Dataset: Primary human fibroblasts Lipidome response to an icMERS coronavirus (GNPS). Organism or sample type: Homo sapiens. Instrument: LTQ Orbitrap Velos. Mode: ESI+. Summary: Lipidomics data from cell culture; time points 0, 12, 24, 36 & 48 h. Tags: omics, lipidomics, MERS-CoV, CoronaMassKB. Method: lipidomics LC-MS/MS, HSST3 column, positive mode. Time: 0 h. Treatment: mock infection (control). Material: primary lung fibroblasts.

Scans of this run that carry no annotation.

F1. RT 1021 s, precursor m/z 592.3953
peakList = [(103.0387, 1.00), (104.0420, 0.22), (105.0427, 0.12), (121.0643, 0.09), (122.0676, 0.04), (133.0856, 0.04), (147.0646, 0.07), (147.0800, 0.05), (165.0903, 0.11), (166.0937, 0.07), (233.1890, 0.09), (234.1923, 0.07), (235.1165, 0.04), (235.1961, 0.04), (277.2155, 0.12), (278.2185, 0.14), (279.2216, 0.09), (592.4022, 0.05)]

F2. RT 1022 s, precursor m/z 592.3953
peakList = [(191.0696, 0.06), (210.1709, 0.06), (235.2022, 0.20), (236.1573, 0.11), (237.1084, 0.08), (277.2496, 0.14), (278.2021, 0.14), (279.1956, 0.16), (280.1306, 0.06), (281.2183, 0.06), (321.2953, 0.10), (322.2791, 0.13), (323.2343, 0.13), (461.3629, 0.09), (462.2856, 0.44), (463.3087, 0.75), (574.4708, 0.18), (575.4485, 1.00)]

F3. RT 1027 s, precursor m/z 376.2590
peakList = [(259.1491, 0.15), (260.1497, 0.23), (274.1723, 0.34), (275.1911, 0.63), (291.2020, 0.45), (292.1862, 1.00), (293.1648, 0.16), (302.2651, 0.08), (316.0922, 0.05), (317.2915, 0.06), (318.2136, 0.28), (319.2690, 0.18), (331.3025, 0.07), (332.3137, 0.09), (333.3544, 0.04), (341.3288, 0.05), (358.2816, 0.36), (359.2134, 0.11)]

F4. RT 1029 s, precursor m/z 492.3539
peakList = [(133.0855, 0.04), (209.1162, 0.04), (291.1943, 0.02), (303.1805, 1.00), (321.1906, 0.04), (363.2735, 0.09), (364.2766, 0.09), (375.2504, 0.62), (380.2746, 0.03), (393.3192, 0.02), (405.2473, 0.28)]

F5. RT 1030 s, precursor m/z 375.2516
peakList = [(207.1361, 0.02), (259.1437, 0.06), (274.1671, 0.09), (291.1936, 0.99), (318.1807, 0.09), (332.2324, 0.03), (375.2506, 1.00)]

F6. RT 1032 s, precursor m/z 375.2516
peakList = [(217.1247, 0.03), (232.1507, 0.03), (259.1744, 0.30), (274.1689, 0.71), (275.1144, 0.04), (290.3019, 0.05), (291.2283, 1.00), (292.1265, 0.09), (301.1913, 0.03), (317.2674, 0.17), (318.2297, 0.22), (330.3334, 0.03), (331.3190, 0.06), (333.3125, 0.02), (357.2928, 0.10), (358.3474, 0.03)]

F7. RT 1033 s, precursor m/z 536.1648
peakList = [(147.0651, 0.03), (149.0444, 0.61), (167.0549, 0.19), (221.0834, 0.11), (223.0628, 0.09), (225.0421, 0.07), (239.0940, 0.07), (281.0504, 0.58), (283.0297, 0.02), (299.0609, 1.00), (326.9647, 0.06), (341.0168, 0.08), (344.9752, 0.33), (355.0686, 0.03), (359.0274, 0.13), (415.0353, 0.20)]

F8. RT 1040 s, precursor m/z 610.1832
peakList = [(149.0443, 0.46), (167.0549, 0.13), (184.0722, 0.03), (221.0834, 0.51), (225.0421, 0.07), (227.1991, 0.04), (239.0939, 0.36), (266.9980, 0.11), (268.9770, 0.03), (281.0502, 0.30), (285.0087, 0.97), (299.0607, 0.50), (326.9644, 0.04), (344.9753, 0.16), (355.0685, 1.00), (400.9834, 0.25), (415.0352, 0.08), (418.9938, 0.18)]

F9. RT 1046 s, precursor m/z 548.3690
peakList = [(165.0376, 0.09), (209.0656, 0.07), (235.1012, 0.17), (236.0698, 0.12), (237.1625, 0.06), (253.1022, 0.06), (277.1944, 0.13), (278.2116, 0.18), (279.2085, 0.12), (321.2062, 0.06), (322.2253, 0.09), (323.2989, 0.07), (417.2298, 0.37), (418.2353, 1.00), (419.2341, 0.83), (505.2667, 0.15), (530.3555, 0.52), (531.3876, 0.72)]

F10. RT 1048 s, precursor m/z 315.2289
peakList = [(149.1881, 0.08), (183.0736, 0.06), (184.9619, 0.09), (189.1685, 0.07), (193.2313, 0.14), (209.0837, 0.06), (229.2029, 0.08), (241.2874, 0.16), (245.2165, 0.48), (255.1757, 0.21), (259.3000, 0.14), (264.1184, 0.09), (269.2932, 0.15), (279.2283, 0.12), (283.2914, 0.13), (287.3510, 0.35), (297.3002, 1.00), (298.3605, 0.32)]

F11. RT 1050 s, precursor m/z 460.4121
peakList = [(140.0925, 0.05), (286.2344, 0.03), (321.3665, 0.20), (339.2635, 0.04), (348.3430, 0.69), (349.3350, 0.06), (383.4150, 0.04), (397.4341, 0.03), (400.3234, 0.03), (403.2210, 0.19), (404.3424, 1.00), (415.2955, 0.03), (425.4376, 0.07), (428.3467, 0.04), (442.4376, 0.26), (443.4007, 0.29), (444.2924, 0.03), (445.4697, 0.07)]

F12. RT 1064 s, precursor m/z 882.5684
peakList = [(184.1618, 0.04), (216.1200, 0.05), (298.2875, 0.11), (363.3230, 0.06), (385.3216, 0.09), (467.4116, 0.25), (499.3918, 0.29), (570.3923, 0.05), (581.4771, 1.00), (585.5260, 0.08), (668.6202, 0.17), (742.7258, 0.05), (750.7195, 0.30), (782.6042, 0.54), (795.7083, 0.08), (864.6349, 0.04), (865.7389, 0.25), (882.5771, 0.09)]

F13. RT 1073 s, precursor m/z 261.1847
peakList = [(123.1133, 0.06), (135.1365, 0.09), (139.0913, 0.10), (149.0671, 0.27), (163.1844, 0.25), (173.1259, 0.07), (177.1520, 0.56), (187.1761, 0.05), (189.1873, 0.06), (191.1731, 0.15), (201.1445, 0.06), (203.1876, 0.20), (205.2207, 0.26), (215.2469, 0.10), (217.2421, 0.12), (233.2172, 0.12), (243.2107, 1.00), (244.1730, 0.05)]

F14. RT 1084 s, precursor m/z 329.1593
peakList = [(187.2220, 0.45), (191.2284, 0.10), (207.1933, 0.08), (213.1501, 0.22), (217.0545, 0.25), (245.2102, 0.15), (251.0436, 0.32), (252.9986, 0.61), (255.2276, 0.14), (259.2306, 0.09), (269.1881, 0.72), (271.2490, 0.10), (273.0710, 1.00), (283.1743, 0.23), (287.2211, 0.09), (301.3071, 0.09), (311.2310, 0.88), (312.2586, 0.26)]

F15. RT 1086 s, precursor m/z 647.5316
peakList = [(140.1022, 0.04), (396.2740, 0.05), (460.4606, 0.03), (486.5884, 0.02), (508.4531, 0.72), (517.5142, 0.03), (526.6502, 0.11), (534.5719, 0.04), (535.4946, 1.00), (536.0985, 0.03), (547.1876, 0.20), (547.9429, 0.07), (562.3438, 0.04), (589.4179, 0.02), (600.5968, 0.37), (629.5373, 0.15), (630.5236, 0.06), (638.7676, 0.03)]

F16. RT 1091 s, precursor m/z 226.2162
peakList = [(111.1321, 0.07), (113.0464, 0.04), (122.1377, 0.03), (123.1574, 0.07), (141.1423, 0.16), (142.0489, 0.07), (150.0853, 0.12), (152.0562, 0.05), (156.1238, 0.06), (166.1385, 0.27), (167.1012, 1.00), (168.2176, 0.06), (180.1016, 0.05), (190.1670, 0.11), (191.2272, 0.07), (198.2204, 0.04), (208.1764, 0.47), (209.1670, 0.24)]

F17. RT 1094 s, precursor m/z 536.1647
peakList = [(147.0651, 0.03), (149.0444, 0.51), (167.0549, 0.15), (221.0834, 0.10), (223.0627, 0.10), (225.0419, 0.03), (239.0932, 0.06), (281.0504, 0.61), (299.0609, 1.00), (326.9645, 0.05), (341.0166, 0.09), (344.9752, 0.20), (355.0681, 0.03), (359.0275, 0.16), (415.0353, 0.47), (503.1057, 0.03)]

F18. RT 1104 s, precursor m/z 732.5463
peakList = [(97.1010, 0.04), (99.1165, 0.02), (111.1164, 0.03), (113.1321, 0.03), (117.0906, 0.16), (131.0697, 0.05), (133.0855, 1.00), (135.1013, 0.02), (169.1941, 0.03), (175.0961, 0.03), (177.1114, 0.27), (184.0726, 0.34), (257.2462, 0.04)]

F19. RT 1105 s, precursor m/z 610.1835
peakList = [(149.0443, 0.17), (167.0549, 0.05), (221.0835, 0.25), (225.0424, 0.02), (239.0940, 0.16), (266.9982, 0.03), (281.0503, 0.12), (285.0088, 0.27), (299.0609, 0.22), (344.9751, 0.05), (355.0686, 1.00), (373.0803, 0.02), (400.9833, 0.10), (415.0353, 0.10), (418.9942, 0.07), (489.0540, 0.02)]

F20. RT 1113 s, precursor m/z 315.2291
peakList = [(133.0933, 0.32), (149.0449, 0.20), (165.0817, 0.44), (177.1602, 0.18), (209.1616, 0.74), (227.2183, 0.10), (233.2260, 0.31), (239.2015, 0.08), (241.2607, 0.07), (253.2049, 0.13), (257.3089, 0.07), (259.2331, 0.25), (271.2564, 0.09), (273.2088, 0.08), (279.3172, 0.09), (283.2471, 0.11), (297.3104, 1.00), (298.2770, 0.11)]

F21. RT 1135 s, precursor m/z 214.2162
peakList = [(116.0366, 0.03), (137.1220, 0.02), (154.1930, 0.11), (154.9517, 0.04), (158.0207, 1.00), (161.2062, 0.04), (163.0563, 0.03), (170.1646, 0.05), (173.1380, 0.03), (179.2224, 0.25), (186.1231, 0.04), (187.1588, 0.04), (196.2146, 0.35)]

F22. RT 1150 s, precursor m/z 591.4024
peakList = [(478.5097, 0.03), (479.5121, 0.03), (497.3697, 0.02), (504.5316, 0.02), (515.4316, 0.03), (528.4313, 0.02), (531.5374, 0.05), (533.3749, 1.00), (545.4437, 0.04), (555.5261, 0.03), (556.5225, 0.02), (559.4260, 0.04), (573.5172, 0.19), (574.4963, 0.70), (582.5521, 0.05)]

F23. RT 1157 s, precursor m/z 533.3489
peakList = [(271.2715, 0.09), (390.4110, 0.14), (392.3164, 0.29), (403.3598, 0.18), (441.1335, 0.09), (445.4811, 0.11), (472.7657, 0.09), (473.4095, 0.30), (475.4180, 0.31), (477.2621, 0.46), (484.3154, 0.10), (487.3866, 0.11), (489.4006, 0.11), (497.4612, 0.32), (498.4707, 0.09), (501.3853, 0.11), (515.5208, 1.00), (516.5093, 0.69)]

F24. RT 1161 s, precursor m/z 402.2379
peakList = [(276.2616, 0.03), (283.2443, 0.04), (318.1857, 1.00), (318.9874, 0.04), (325.2610, 0.03), (339.2222, 0.07), (342.2389, 0.04), (344.3863, 0.06), (346.1064, 0.04), (357.2241, 0.04), (366.4300, 0.05), (367.2673, 0.13), (370.2105, 0.05), (373.3679, 0.04), (374.3781, 0.04), (384.2878, 0.43), (385.2694, 0.30)]

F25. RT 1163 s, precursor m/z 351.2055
peakList = [(109.1383, 0.05), (123.1449, 0.03), (149.1490, 0.03), (151.1393, 0.11), (177.2241, 0.03), (191.1666, 0.09), (229.2453, 0.06), (275.3389, 0.02), (291.2151, 0.03), (293.3043, 0.03), (295.2046, 0.02), (305.2925, 0.07), (315.2798, 0.34), (316.2710, 0.03), (318.1649, 0.04), (319.3216, 0.02), (333.3536, 1.00), (334.4129, 0.05)]

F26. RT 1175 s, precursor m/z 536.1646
peakList = [(147.0649, 0.03), (149.0443, 0.54), (167.0549, 0.16), (184.0726, 0.07), (221.0832, 0.11), (223.0627, 0.11), (225.0420, 0.03), (239.0938, 0.06), (281.0502, 0.60), (299.0608, 1.00), (326.9642, 0.05), (341.0166, 0.08), (344.9749, 0.24), (355.0681, 0.03), (359.0272, 0.15), (415.0351, 0.39)]

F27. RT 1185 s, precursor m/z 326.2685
peakList = [(284.2939, 0.25), (298.3095, 1.00)]

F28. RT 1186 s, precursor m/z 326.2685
peakList = [(183.0812, 1.00), (270.2444, 0.04), (294.3088, 0.02), (298.3699, 0.81), (308.3040, 0.21), (309.2913, 0.21)]

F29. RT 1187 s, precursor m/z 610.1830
peakList = [(149.0444, 0.18), (167.0548, 0.06), (221.0835, 0.27), (225.0420, 0.03), (239.0941, 0.17), (266.9980, 0.04), (281.0503, 0.13), (285.0088, 0.33), (299.0609, 0.22), (344.9750, 0.06), (355.0687, 1.00), (400.9833, 0.12), (415.0352, 0.09), (418.9940, 0.07)]

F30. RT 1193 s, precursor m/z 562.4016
peakList = [(235.1437, 0.11), (362.1890, 0.11), (417.3651, 0.17), (418.2617, 0.32), (419.2058, 0.45), (433.4370, 0.14), (475.1853, 0.11), (495.7501, 0.17), (496.5614, 0.15), (502.5106, 0.17), (504.5632, 0.33), (527.3549, 0.20), (530.5373, 0.15), (543.7311, 0.21), (544.5470, 0.84), (545.4919, 1.00), (550.9848, 0.27), (553.6815, 0.77)]

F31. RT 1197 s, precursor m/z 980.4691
peakList = [(103.0384, 0.14), (133.0849, 0.09), (135.0800, 0.08), (156.8109, 0.03), (173.0956, 0.03), (209.1156, 0.05), (227.0827, 0.12), (299.0609, 0.03), (309.2773, 0.14), (325.1773, 0.04), (480.3254, 0.03), (493.2509, 0.03), (614.3268, 0.02), (634.3642, 0.03), (651.8151, 0.03), (828.1370, 0.03), (876.3536, 0.03), (980.4595, 1.00)]

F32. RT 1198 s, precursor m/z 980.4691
peakList = [(227.0186, 0.09), (309.3545, 0.03), (493.2836, 0.98), (493.9129, 0.03), (511.2652, 0.22), (519.4061, 0.02), (737.6072, 0.05), (777.4434, 1.00), (778.2865, 0.02), (781.5883, 0.04), (795.4287, 0.68), (853.2870, 0.04), (895.1655, 0.03), (931.8220, 0.03), (945.3700, 0.02), (962.0791, 0.05), (962.8290, 0.10), (963.6942, 0.16)]

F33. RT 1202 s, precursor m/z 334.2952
peakList = [(82.9846, 0.09), (95.0958, 0.08), (97.1337, 0.07), (113.0571, 0.40), (130.9995, 1.00), (137.0807, 0.08), (167.1910, 0.07), (211.1919, 0.06), (212.1850, 0.08), (233.2581, 0.09), (238.2398, 0.07), (250.2093, 0.09), (276.1901, 0.09), (278.2635, 0.12), (299.2891, 0.15), (306.2925, 0.07), (316.2542, 0.52), (317.2200, 0.76)]

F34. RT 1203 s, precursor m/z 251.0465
peakList = [(109.1329, 0.05), (111.1111, 0.04), (123.1489, 0.11), (135.1652, 0.03), (137.0832, 0.03), (139.1610, 0.04), (153.1104, 0.03), (167.1015, 0.03), (175.1136, 0.07), (177.2041, 0.06), (181.1833, 0.04), (191.1678, 0.08), (195.1282, 0.03), (205.0929, 0.12), (209.2244, 0.09), (215.2007, 0.07), (223.2045, 0.04), (233.1710, 1.00)]

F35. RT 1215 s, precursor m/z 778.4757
peakList = [(157.0207, 0.75), (229.1782, 0.16), (269.9927, 0.07), (271.0543, 1.00), (385.3041, 0.11), (399.3802, 0.07), (403.3038, 0.07), (457.4070, 0.07), (499.2402, 0.08), (511.5229, 0.20), (569.4585, 0.08), (593.6198, 0.07), (615.4494, 0.07), (687.4532, 0.11), (728.7681, 0.29), (729.5265, 1.00), (760.6376, 0.10), (761.6416, 0.33)]

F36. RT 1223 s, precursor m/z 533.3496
peakList = [(255.2442, 0.12), (269.3314, 0.10), (279.0489, 0.09), (403.3730, 0.07), (421.3452, 0.26), (443.2264, 0.10), (459.2623, 0.15), (471.5149, 0.09), (473.4962, 0.24), (475.4910, 0.28), (477.3335, 0.37), (487.5180, 0.09), (497.4543, 0.13), (498.3437, 0.08), (501.5203, 0.10), (515.4996, 1.00), (516.5148, 0.49), (524.9480, 0.71)]

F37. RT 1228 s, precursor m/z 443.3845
peakList = [(183.0950, 0.08), (265.2179, 0.16), (299.1870, 0.18), (300.2484, 0.14), (341.3457, 0.12), (359.3182, 0.11), (369.2804, 0.13), (371.4127, 0.10), (383.2926, 0.31), (387.3561, 0.22), (397.3090, 0.16), (398.4382, 0.12), (399.3564, 0.12), (407.4200, 0.10), (415.3360, 0.08), (425.3616, 1.00), (426.3508, 0.30), (434.6994, 0.20)]

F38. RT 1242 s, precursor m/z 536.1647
peakList = [(104.1068, 0.03), (147.0653, 0.02), (149.0444, 0.52), (167.0550, 0.14), (221.0835, 0.10), (223.0629, 0.10), (225.0424, 0.04), (239.0939, 0.06), (281.0504, 0.57), (299.0609, 1.00), (326.9644, 0.05), (341.0168, 0.08), (344.9752, 0.21), (355.0678, 0.02), (359.0275, 0.17), (415.0353, 0.47), (503.1048, 0.03)]

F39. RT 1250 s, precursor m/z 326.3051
peakList = [(267.2034, 0.02), (284.2784, 0.04), (291.2816, 0.03), (298.3189, 1.00), (308.2664, 0.08), (309.2941, 0.17), (326.3089, 0.64)]

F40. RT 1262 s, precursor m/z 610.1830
peakList = [(149.0443, 0.17), (167.0548, 0.05), (184.0725, 0.02), (221.0834, 0.25), (225.0419, 0.02), (239.0939, 0.15), (266.9979, 0.04), (281.0501, 0.13), (285.0086, 0.26), (299.0607, 0.21), (344.9750, 0.04), (355.0685, 1.00), (400.9836, 0.11), (415.0350, 0.11), (418.9938, 0.07), (489.0531, 0.02)]

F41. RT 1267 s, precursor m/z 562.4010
peakList = [(231.2308, 0.07), (309.3234, 0.06), (392.7313, 0.11), (433.7434, 0.06), (476.2497, 0.06), (499.5442, 0.07), (502.6662, 0.06), (503.4018, 0.09), (504.5321, 0.06), (517.4774, 0.09), (527.4731, 0.10), (530.5408, 0.06), (543.5266, 0.19), (544.6367, 1.00), (545.4338, 0.17), (550.6768, 0.10), (553.1362, 0.08), (562.4048, 0.59)]

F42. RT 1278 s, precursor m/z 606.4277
peakList = [(184.0348, 0.29), (247.2308, 0.13), (265.2349, 0.53), (267.2572, 0.26), (309.3029, 0.30), (310.3282, 0.15), (493.4600, 0.58), (494.5616, 0.35), (518.6229, 0.14), (521.4884, 0.14), (548.4686, 0.22), (550.4059, 0.16), (551.3273, 0.17), (588.4031, 1.00), (589.4395, 0.62), (594.9354, 0.55), (597.9829, 0.43), (600.3845, 0.16)]

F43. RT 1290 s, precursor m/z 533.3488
peakList = [(255.2800, 0.57), (373.3052, 0.09), (392.3691, 0.11), (401.2997, 0.06), (407.3962, 0.08), (421.4181, 0.07), (439.2523, 0.10), (457.3767, 0.09), (459.4064, 0.12), (472.3383, 0.06), (473.4122, 0.17), (475.4500, 0.30), (477.3772, 0.22), (489.5023, 0.11), (501.4503, 0.14), (515.3857, 1.00), (516.4009, 0.55), (524.6316, 0.33)]

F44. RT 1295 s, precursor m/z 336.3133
peakList = [(184.2209, 0.03), (240.2729, 0.05), (252.3043, 0.04), (254.2360, 0.02), (280.2978, 0.03), (301.3268, 0.30), (318.3175, 0.10), (319.3640, 1.00), (320.3096, 0.02)]

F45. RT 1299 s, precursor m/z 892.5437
peakList = [(229.1099, 0.14), (270.9988, 1.00), (283.2770, 0.06), (309.2555, 0.07), (385.2607, 0.18), (403.2095, 0.05), (457.3507, 0.08), (499.2592, 0.09), (544.4291, 0.08), (571.4727, 0.14), (679.4402, 0.40), (687.3971, 0.07), (729.5125, 0.06), (801.5424, 0.09), (842.7146, 0.10), (843.5590, 0.41), (874.6742, 0.09), (875.6285, 0.08)]

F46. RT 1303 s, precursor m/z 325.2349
peakList = [(123.1269, 0.29), (137.1526, 0.18), (163.1611, 0.10), (165.1792, 0.10), (179.1969, 0.05), (191.2327, 0.04), (198.2144, 0.05), (247.2444, 0.07), (251.2569, 0.04), (268.3297, 0.07), (269.2568, 0.07), (282.3390, 0.15), (289.3288, 0.29), (290.3132, 0.07), (293.3586, 0.05), (306.3532, 0.08), (307.3168, 1.00), (308.3824, 0.09)]

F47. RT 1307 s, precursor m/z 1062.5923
peakList = [(255.2058, 0.12), (423.3395, 0.10), (617.5531, 0.10), (702.1768, 0.14), (792.0173, 0.13), (877.6477, 0.11), (921.2272, 0.12), (977.6753, 0.18), (982.1149, 0.11), (986.2566, 0.12), (998.7147, 0.18), (1002.7478, 0.25), (1005.2837, 0.13), (1024.9398, 0.13), (1027.8372, 0.17), (1044.0966, 0.13), (1044.7516, 0.32), (1045.6661, 1.00)]

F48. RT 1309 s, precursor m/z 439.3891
peakList = [(253.2267, 0.05), (309.2339, 0.05), (313.1657, 0.04), (317.2535, 0.07), (326.9995, 0.05), (337.3502, 0.07), (351.3222, 0.16), (379.2984, 0.17), (380.3225, 0.06), (381.3793, 0.08), (383.3099, 0.17), (393.3239, 0.08), (395.2807, 0.09), (403.4345, 0.16), (404.3564, 0.04), (407.3706, 0.09), (421.3871, 1.00), (422.3806, 0.30)]

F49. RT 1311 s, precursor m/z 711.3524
peakList = [(283.3513, 0.05), (637.5078, 0.02), (651.6141, 0.04), (652.7742, 0.08), (653.4365, 1.00), (654.4463, 0.03), (678.4657, 0.05), (679.5415, 0.03), (692.8055, 0.04), (693.6686, 0.10), (694.5499, 0.05), (701.9449, 0.03), (702.5742, 0.12)]

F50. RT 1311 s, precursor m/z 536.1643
peakList = [(147.0653, 0.04), (149.0444, 0.63), (167.0549, 0.20), (221.0834, 0.11), (223.0628, 0.08), (225.0421, 0.07), (239.0938, 0.07), (281.0503, 0.59), (299.0609, 1.00), (326.9646, 0.07), (341.0168, 0.08), (344.9752, 0.34), (355.0685, 0.03), (359.0275, 0.13), (415.0353, 0.21)]

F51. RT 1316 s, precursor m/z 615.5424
peakList = [(140.1300, 0.02), (364.2477, 0.03), (460.4644, 0.07), (476.4880, 0.35), (502.5399, 0.12), (503.4922, 1.00), (504.4370, 0.04), (598.6222, 0.03), (607.0618, 0.05)]

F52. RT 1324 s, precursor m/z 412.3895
peakList = [(269.1412, 0.17), (282.3368, 0.04), (290.1940, 0.06), (348.2808, 0.46), (349.4066, 0.33), (352.3693, 0.15), (353.3334, 0.04), (354.2834, 0.09), (365.4449, 0.06), (366.3411, 0.15), (367.3466, 0.07), (370.3195, 0.05), (377.3736, 0.08), (381.2754, 0.04), (393.4257, 0.08), (394.3659, 0.60), (395.3183, 1.00), (403.2910, 0.04)]

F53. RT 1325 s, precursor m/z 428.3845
peakList = [(185.1386, 0.07), (209.0297, 0.15), (241.1854, 0.05), (269.2499, 0.13), (270.3103, 0.13), (285.2110, 0.12), (314.2413, 0.05), (315.3504, 0.06), (316.3340, 0.13), (318.9776, 1.00), (341.0543, 0.41), (365.4341, 0.15), (368.2079, 0.06), (382.3461, 0.06), (383.3613, 0.11), (393.2899, 0.07), (410.4034, 0.37), (411.4312, 0.55)]

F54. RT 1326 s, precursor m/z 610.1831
peakList = [(149.0443, 0.16), (167.0548, 0.05), (221.0835, 0.25), (225.0420, 0.02), (239.0939, 0.17), (266.9980, 0.03), (281.0504, 0.14), (285.0088, 0.27), (299.0608, 0.22), (309.2776, 0.02), (344.9751, 0.05), (355.0686, 1.00), (400.9834, 0.11), (415.0352, 0.10), (418.9937, 0.08), (489.0541, 0.03), (526.3619, 0.09)]

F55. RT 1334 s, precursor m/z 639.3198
peakList = [(369.1678, 0.08), (433.2584, 0.03), (583.3079, 0.17), (611.3881, 1.00), (621.3466, 0.05)]

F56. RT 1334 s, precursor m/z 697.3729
peakList = [(103.0390, 0.06), (106.8910, 0.03), (184.0725, 0.04), (235.1241, 0.04), (255.2319, 0.07), (256.2354, 0.07), (269.2484, 0.07), (270.2505, 0.06), (369.1813, 0.43), (387.1937, 0.03), (433.1524, 0.12), (577.5200, 0.08), (583.2557, 0.18), (611.3232, 0.66), (612.3270, 0.05), (621.3040, 0.05), (639.3188, 1.00), (641.3253, 0.04)]

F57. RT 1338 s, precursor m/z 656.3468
peakList = [(103.0386, 0.28), (133.0854, 0.06), (147.0645, 0.03), (255.2307, 1.00), (269.2463, 0.36)]

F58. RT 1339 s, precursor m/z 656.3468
peakList = [(235.2313, 0.03), (255.2602, 1.00), (269.2594, 0.16), (299.3048, 0.03), (387.4663, 0.05), (515.5562, 0.03), (544.4297, 0.03), (580.8262, 0.04), (581.5006, 0.13), (595.5823, 0.04), (596.3889, 0.03), (597.4555, 0.04), (598.5511, 0.04), (600.4095, 0.14), (611.5375, 0.05), (621.5966, 0.04), (638.5121, 0.24), (639.4824, 0.97)]

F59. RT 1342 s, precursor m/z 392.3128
peakList = [(192.0793, 0.04), (220.1710, 0.09), (221.1541, 0.13), (222.1518, 0.09), (233.1591, 0.04), (236.1354, 0.04), (238.2045, 0.04), (250.1524, 0.35), (261.1873, 0.07), (262.1843, 0.83), (264.1778, 0.04), (276.1873, 0.07), (279.1289, 0.03), (280.1186, 0.03), (290.2073, 0.03), (347.4201, 0.09), (374.3271, 1.00), (375.2579, 0.13)]

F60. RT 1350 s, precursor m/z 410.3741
peakList = [(239.2459, 0.03), (279.2226, 0.04), (280.2650, 0.11), (281.1869, 0.04), (307.3374, 0.04), (309.2897, 0.03), (335.3681, 0.03), (350.3648, 0.05), (351.3889, 0.09), (352.3657, 1.00), (353.2711, 0.05), (354.3647, 0.05), (368.3631, 0.04), (374.4001, 0.06), (391.3434, 0.26), (392.3847, 0.62), (393.3483, 0.20), (410.3682, 0.48)]

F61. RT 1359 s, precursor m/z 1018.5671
peakList = [(283.2642, 0.33), (415.4531, 0.02), (493.4166, 0.08), (525.4466, 0.03), (549.5641, 0.06), (569.5688, 0.02), (777.5946, 0.13), (833.6385, 0.19), (869.7124, 0.03), (913.9558, 0.03), (931.6312, 0.03), (933.6431, 0.06), (955.9686, 0.03), (957.8516, 0.03), (975.4711, 0.03), (983.0253, 0.03), (1000.3428, 0.04), (1001.7816, 1.00)]

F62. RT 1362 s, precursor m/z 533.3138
peakList = [(249.2751, 0.05), (283.2826, 0.08), (295.0637, 0.05), (324.3501, 0.10), (335.3354, 0.05), (403.2840, 0.06), (421.4117, 0.09), (459.3330, 0.08), (473.4151, 0.10), (475.4781, 0.14), (476.4427, 0.05), (477.3214, 0.06), (487.4449, 0.08), (497.3995, 0.32), (501.3322, 0.06), (505.2434, 0.06), (515.3813, 1.00), (516.4235, 0.49)]

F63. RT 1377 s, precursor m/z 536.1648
peakList = [(147.0654, 0.03), (149.0444, 0.49), (167.0548, 0.13), (184.0729, 0.04), (221.0836, 0.10), (223.0628, 0.10), (225.0423, 0.04), (239.0942, 0.05), (281.0504, 0.59), (281.2463, 0.16), (299.0610, 1.00), (326.9646, 0.04), (341.0168, 0.08), (344.9753, 0.20), (355.0684, 0.02), (359.0274, 0.16), (415.0353, 0.45), (503.1052, 0.02)]

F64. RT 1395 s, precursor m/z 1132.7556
peakList = [(99.0441, 0.03), (133.0853, 0.11), (155.0705, 0.04), (171.1371, 0.22), (199.1686, 0.09), (227.1996, 0.22), (309.2777, 1.00)]

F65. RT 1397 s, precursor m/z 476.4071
peakList = [(209.1379, 0.04), (235.2782, 0.04), (283.3219, 0.02), (321.3165, 0.07), (333.1358, 0.03), (363.3802, 0.04), (364.3310, 1.00), (365.2952, 0.13), (415.2656, 0.02), (420.2964, 0.10), (433.4085, 0.06), (441.4547, 0.02), (457.4854, 0.02), (458.4099, 0.14), (459.3514, 0.19), (467.9561, 0.40)]

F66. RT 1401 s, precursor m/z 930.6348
peakList = [(283.2835, 0.38), (631.4464, 0.04), (913.1334, 0.13), (913.7518, 1.00)]

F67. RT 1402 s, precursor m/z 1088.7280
peakList = [(309.2700, 0.40), (353.3721, 0.03), (441.4476, 0.02), (763.5573, 0.04), (983.8209, 0.02), (1027.7822, 0.02), (1071.2286, 0.15), (1071.8380, 1.00), (1072.4791, 0.03)]

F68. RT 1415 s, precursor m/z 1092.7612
peakList = [(309.2403, 0.47), (335.3658, 0.03), (353.2688, 0.07), (397.3740, 0.03), (441.3824, 0.07), (485.4374, 0.05), (529.4940, 0.02), (617.4988, 0.02), (767.6406, 0.04), (987.7646, 0.04), (1031.8573, 0.03), (1074.2080, 0.02), (1075.2584, 0.11), (1075.9358, 1.00)]

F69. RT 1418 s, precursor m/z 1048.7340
peakList = [(309.2868, 0.51), (335.2913, 0.04), (353.2793, 0.08), (397.3072, 0.02), (441.4116, 0.07), (485.4422, 0.04), (529.3517, 0.02), (723.4860, 0.05), (943.8179, 0.02), (987.8519, 0.03), (1031.1615, 0.12), (1031.8584, 1.00)]

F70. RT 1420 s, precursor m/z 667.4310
peakList = [(102.0910, 1.00), (123.0415, 0.08), (123.1161, 0.16), (166.1579, 0.08), (184.0730, 0.32), (184.1692, 0.23), (202.1069, 0.12), (285.1826, 0.08), (291.0721, 0.07), (302.1932, 0.13), (309.2762, 0.14), (375.7642, 0.10), (467.3485, 0.11), (476.3139, 0.27), (517.3528, 0.27), (609.4313, 0.08), (617.8984, 0.23), (631.3414, 0.07)]

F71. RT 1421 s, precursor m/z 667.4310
peakList = [(375.8402, 0.13), (385.3490, 0.09), (467.3973, 0.09), (476.4048, 0.16), (517.4286, 1.00), (576.4454, 0.10), (591.6739, 0.10), (606.7401, 0.10), (607.5034, 0.13), (609.6260, 0.28), (618.3021, 0.19), (622.9752, 0.08), (632.0120, 0.09), (632.6897, 0.21), (635.6624, 0.13), (637.3931, 0.10), (649.4759, 0.39), (650.5302, 0.26)]

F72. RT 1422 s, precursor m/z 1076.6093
peakList = [(283.2349, 1.00), (284.0812, 0.03), (375.3345, 0.02), (415.3677, 0.06), (532.4861, 0.02), (777.4908, 0.04), (791.5880, 0.04), (876.5205, 0.03), (877.6770, 0.06), (921.4927, 0.04), (989.6788, 0.04), (991.6248, 0.07), (1016.4937, 0.02), (1031.8662, 0.04), (1041.7081, 0.03), (1058.1736, 0.04), (1059.6107, 0.54), (1060.5505, 0.03)]

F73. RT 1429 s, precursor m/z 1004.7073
peakList = [(309.2946, 0.46), (335.3092, 0.03), (353.2944, 0.07), (397.4097, 0.03), (441.3436, 0.06), (485.4249, 0.03), (679.5140, 0.03), (943.8042, 0.02), (986.8909, 0.06), (987.8116, 1.00)]

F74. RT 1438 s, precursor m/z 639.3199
peakList = [(369.1796, 0.11), (433.2168, 0.03), (583.3050, 0.30), (611.3985, 1.00), (612.0062, 0.04), (621.3988, 0.07)]
